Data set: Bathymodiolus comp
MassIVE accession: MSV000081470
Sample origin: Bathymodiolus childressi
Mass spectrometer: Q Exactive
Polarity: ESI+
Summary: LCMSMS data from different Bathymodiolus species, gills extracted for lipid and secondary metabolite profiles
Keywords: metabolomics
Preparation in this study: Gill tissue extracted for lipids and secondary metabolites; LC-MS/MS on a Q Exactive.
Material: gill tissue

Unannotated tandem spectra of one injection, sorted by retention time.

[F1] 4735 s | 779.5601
mz	Abundance
80.9484	2
90.9771	7
146.9823	3
158.9646	5
221.0428	5
226.9521	4
677.5262	8
705.5210	30
706.5266	6
779.5577	100

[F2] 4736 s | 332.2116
mz	Abundance
85.9459	1
98.9845	3
144.9588	1
268.2637	3
269.2665	8
270.2697	28
271.2729	3
321.9060	1
322.9015	2
332.2121	100

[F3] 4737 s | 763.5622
mz	Abundance
147.0625	1
197.0648	1
198.9742	2
620.1266	1
763.5623	100

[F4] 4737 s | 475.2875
mz	Abundance
62.9820	1
66.8884	1
66.8922	2
80.9477	1
90.9771	3
107.0490	1
135.0022	1
220.8833	1
294.9564	1
294.9915	1
304.9390	1
308.9697	1
316.9521	1
322.9521	3
323.9209	1
339.1572	4
340.1595	1
429.2821	7
475.2831	100

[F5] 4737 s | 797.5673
mz	Abundance
80.9483	13
90.9772	34
158.9642	15
184.0733	14
191.0315	6
204.0394	6
205.0477	7
206.0552	7
207.0269	19
216.9224	6
218.0546	23
219.0263	12
219.0623	27
220.0707	5
221.0421	100
222.0489	29
223.0215	5
226.9509	21
236.0649	6
238.0443	11
251.0520	24
257.0792	14
273.1094	37
409.2313	5
695.5034	5
717.5179	5
737.5450	18
747.5278	5
749.5443	33
750.5416	5
764.5729	28
765.5463	56
766.5474	15
779.5582	12
782.4906	14
797.5634	76

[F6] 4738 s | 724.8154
mz	Abundance
66.9689	18
80.9483	11
90.9770	26
158.9642	16
198.9565	12
216.9229	11
226.9525	18
440.7068	13
454.7231	50
456.7033	10
468.7383	100
469.7395	15
482.7543	92
483.7513	12
484.7327	19
490.7616	13
502.7435	14
504.7790	33
505.7435	17
518.7924	15
519.7643	16
526.7048	12
541.7725	10
542.7036	16
544.7913	17
548.6756	13
549.8085	17
555.7861	9
556.7207	21
561.6890	11
562.6921	28
574.7170	12
576.7085	35
578.6872	14
590.7216	24
592.7024	14

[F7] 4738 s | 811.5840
mz	Abundance
69.0703	5
80.9484	23
81.0706	6
90.9770	58
105.0549	5
120.9663	5
158.9638	28
184.0742	17
198.9740	4
205.0109	4
216.9218	37
218.9202	19
220.0347	9
226.9514	47
237.0372	6
252.0623	8
273.0737	21
292.2981	4
305.1012	6
383.1848	4
471.2360	5
705.5264	28
737.5444	23
738.5448	5
747.5321	59
748.5319	8
753.5254	7
779.5581	100
780.5563	23
781.5553	6

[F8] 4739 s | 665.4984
mz	Abundance
80.9483	10
90.9771	25
130.0028	19
148.0134	100
158.9641	16
198.9567	20
216.9225	8
226.9508	20
530.6678	8
540.4747	62
541.4783	7
548.6765	23
549.6740	6
558.4860	75
559.4905	13
562.6934	12

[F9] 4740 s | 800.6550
mz	Abundance
59.0611	23
60.0563	6
60.0815	100
90.9770	10
158.9639	6
198.9566	4
216.9224	5
226.9515	10

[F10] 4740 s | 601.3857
mz	Abundance
59.0499	1
62.9824	1
80.9484	4
82.9457	1
90.9771	9
101.0601	3
158.9649	4
198.9561	1
216.9235	1
218.0561	1
226.9525	2
240.2326	11
279.9232	1
282.9773	1
284.3250	1
301.2861	3
339.1575	3
466.2712	1
484.7573	1
533.6516	1
587.3736	1
601.3865	100

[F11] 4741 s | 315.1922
mz	Abundance
62.9824	5
84.0813	4
102.9485	8
116.9644	5
144.9950	6
163.0053	7
240.2317	5
254.2119	100
254.2481	56
255.1564	6
255.2144	7
255.2517	4
269.2666	36
270.2428	6
270.2702	4

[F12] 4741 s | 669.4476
mz	Abundance
62.9826	2
66.9466	5
66.9504	4
80.9483	5
90.9771	15
158.9646	7
161.1517	1
169.9531	1
216.9230	2
226.9516	6
286.9915	1
335.6832	1
339.1568	1
545.5274	1
589.4214	2
669.4489	100

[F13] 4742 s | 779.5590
mz	Abundance
90.9772	4
158.9643	2
221.0432	4
226.9508	3
677.5276	7
705.5206	33
706.5261	6
779.5577	100

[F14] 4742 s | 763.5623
mz	Abundance
284.7888	1
608.5801	1
635.9447	1
701.1596	1
763.5627	100

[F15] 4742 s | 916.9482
mz	Abundance
80.9484	10
82.9454	5
90.9771	61
158.9638	32
198.9744	5
216.9227	24
226.9509	72
319.8345	26
323.8283	6
333.8502	5
337.8442	25
350.8502	9
351.8583	16
364.7423	9
364.8663	7
367.8561	7
369.9093	6
378.7564	6
379.8745	5
381.8705	60
382.7495	6
393.8903	5
395.8861	100
409.9018	84
413.8997	15
427.9128	17
440.7935	14
454.8077	22
456.7894	9
468.8220	8
470.8029	19
484.8189	9
498.8361	22
499.8425	7
512.8511	9
513.8585	5

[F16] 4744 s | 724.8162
mz	Abundance
80.9484	10
90.9771	34
158.9637	18
216.9238	10
226.9509	18
440.7060	14
454.7228	56
456.7022	11
468.7378	100
469.7402	13
482.7541	90
483.7540	10
484.7331	16
490.7612	10
502.7455	10
504.7791	28
505.7502	14
518.7885	16
519.7642	16
526.7034	10
535.7962	11
541.7719	10
542.7034	17
544.7925	20
548.6769	13
549.8123	16
556.7173	23
560.6892	12
562.6910	33
574.7191	11
575.7090	10
576.7065	33
578.6890	10
590.7227	23
591.7010	11
592.7039	17

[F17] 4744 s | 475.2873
mz	Abundance
62.9823	1
66.9798	3
80.9483	2
90.9771	4
107.0488	1
220.8829	1
261.8856	1
294.9923	2
308.9348	1
308.9701	1
313.0020	1
316.9520	1
322.9515	3
323.9220	1
339.1569	5
371.2364	1
375.1971	1
429.2829	7
475.2830	100

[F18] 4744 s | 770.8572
mz	Abundance
80.9484	6
81.0703	7
90.9769	19
158.9641	22
184.0733	8
216.9222	13
226.9516	68
307.1345	12
440.7054	4
443.1272	7
454.7205	10
464.7399	5
468.7380	40
470.7179	4
480.7562	6
481.7579	10
482.7540	100
483.7528	13
484.7344	5
495.7733	7
496.7698	74
497.7709	9
498.7507	11
510.7842	9
516.7540	12
530.7758	5
558.8094	8
564.7825	5
572.8226	15
578.7978	4

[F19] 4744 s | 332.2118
mz	Abundance
98.9845	3
131.9874	1
268.2632	3
269.2666	8
270.2697	28
271.2726	3
321.9047	1
322.9019	3
332.2121	100

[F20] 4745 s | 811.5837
mz	Abundance
56.9136	6
67.0551	7
80.9483	35
81.0705	8
90.9771	82
130.9094	6
158.9637	64
173.8426	9
184.0738	25
216.9225	57
218.9197	35
226.9513	100
252.0615	7
273.0739	8
319.0527	6
321.9770	7
607.5878	7
705.5169	32
706.5236	8
737.5434	28
747.5314	60
748.5299	13
779.5571	94
780.5593	43

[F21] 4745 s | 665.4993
mz	Abundance
80.9484	6
90.9770	19
130.0029	24
148.0133	100
158.9639	11
198.9571	14
216.9231	6
226.9516	14
530.6664	6
540.4754	58
541.4782	7
548.6761	16
558.4857	75
559.4919	10
562.6923	7

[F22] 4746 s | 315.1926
mz	Abundance
62.9826	5
84.0813	5
102.9483	7
116.9642	6
144.9949	6
163.0055	9
197.9200	5
240.2312	5
254.2117	100
254.2479	53
255.1573	5
255.2141	8
255.2515	4
268.2635	6
269.2666	37
270.2425	7

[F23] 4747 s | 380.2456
mz	Abundance
57.0707	17
59.0499	9
80.9484	30
82.9454	9
90.9771	100
105.0340	19
107.9671	54
131.0002	10
158.9637	33
164.9212	21
203.8813	19
219.8756	24
220.8827	19
225.8871	31
235.0272	37
263.9025	10
267.9622	23
275.9391	16
280.8134	17
281.8219	45
285.8160	10
291.8044	14
297.8173	27
308.8080	77
309.8159	51
313.8139	18
318.2776	20
318.7921	21
322.8224	8
323.8311	19
326.8181	45
336.8024	49
337.8823	9
338.9160	23
339.8233	19
380.2448	88

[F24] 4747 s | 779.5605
mz	Abundance
80.9484	4
86.0971	2
90.9770	15
120.9669	2
146.9825	5
158.9641	7
164.0085	2
198.9755	1
216.9234	4
218.9209	2
221.0436	6
226.9520	13
257.0801	1
595.4763	2
677.5290	7
705.5219	34
706.5286	4
779.5577	100

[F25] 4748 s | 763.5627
mz	Abundance
111.9174	1
198.9746	8
283.2498	1
325.1117	1
353.4074	1
388.3287	2
532.4570	2
763.5630	100

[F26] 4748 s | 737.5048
mz	Abundance
62.9826	1
72.0959	1
80.9485	4
82.9453	1
90.9771	15
158.9645	5
198.9738	7
212.1490	1
216.9232	3
216.9829	1
226.9517	9
316.0767	1
339.1561	1
347.9456	1
574.7103	1
737.5035	100

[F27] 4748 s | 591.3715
mz	Abundance
66.0844	1
80.9481	4
90.9771	13
158.9633	5
164.9197	1
216.9231	3
226.9511	4
279.9211	1
309.8114	1
346.8965	1
353.8386	1
387.0110	1
405.8683	1
482.7993	1
545.3611	4
591.3717	100

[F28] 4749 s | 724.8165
mz	Abundance
80.9485	16
90.9772	36
158.9639	19
198.9567	11
216.9228	12
226.9516	21
440.7066	14
454.7217	57
456.7010	16
468.7385	100
469.7376	10
481.7581	10
482.7542	96
483.7526	13
484.7319	15
490.7626	11
502.7443	16
504.7788	33
505.7460	16
518.7921	13
519.7646	17
526.7062	16
541.7685	12
542.7081	15
544.7894	16
548.6729	18
549.8154	17
556.7158	19
560.6740	15
562.6931	29
564.6751	10
576.7059	32
577.6976	10
578.6874	12
590.7231	22
592.7016	11

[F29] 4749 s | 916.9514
mz	Abundance
80.9484	15
90.9771	62
158.9641	36
216.9231	24
226.9514	63
248.8218	4
319.8328	13
323.8280	5
333.8483	7
337.8443	19
351.8603	19
362.9271	4
363.8578	5
364.7404	8
364.8674	6
368.8636	5
377.8776	6
381.8725	38
382.7504	7
395.8391	7
395.8865	100
396.8878	4
409.9014	69
413.8947	5
423.9202	5
427.9137	14
440.7922	20
454.8068	17
456.7880	17
468.8224	15
470.8015	14
481.8407	5
484.8140	7
498.8364	7
512.8537	8
667.6704	5

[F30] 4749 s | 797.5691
mz	Abundance
62.9824	10
80.9483	42
81.1120	7
90.9771	100
158.9642	45
167.9801	31
184.0734	78
185.9918	8
198.9575	10
198.9747	26
216.9224	53
221.0426	41
226.9514	80
273.1103	9
677.7303	8
730.4340	12
731.4526	8
749.5477	9
765.5463	32
788.1698	8
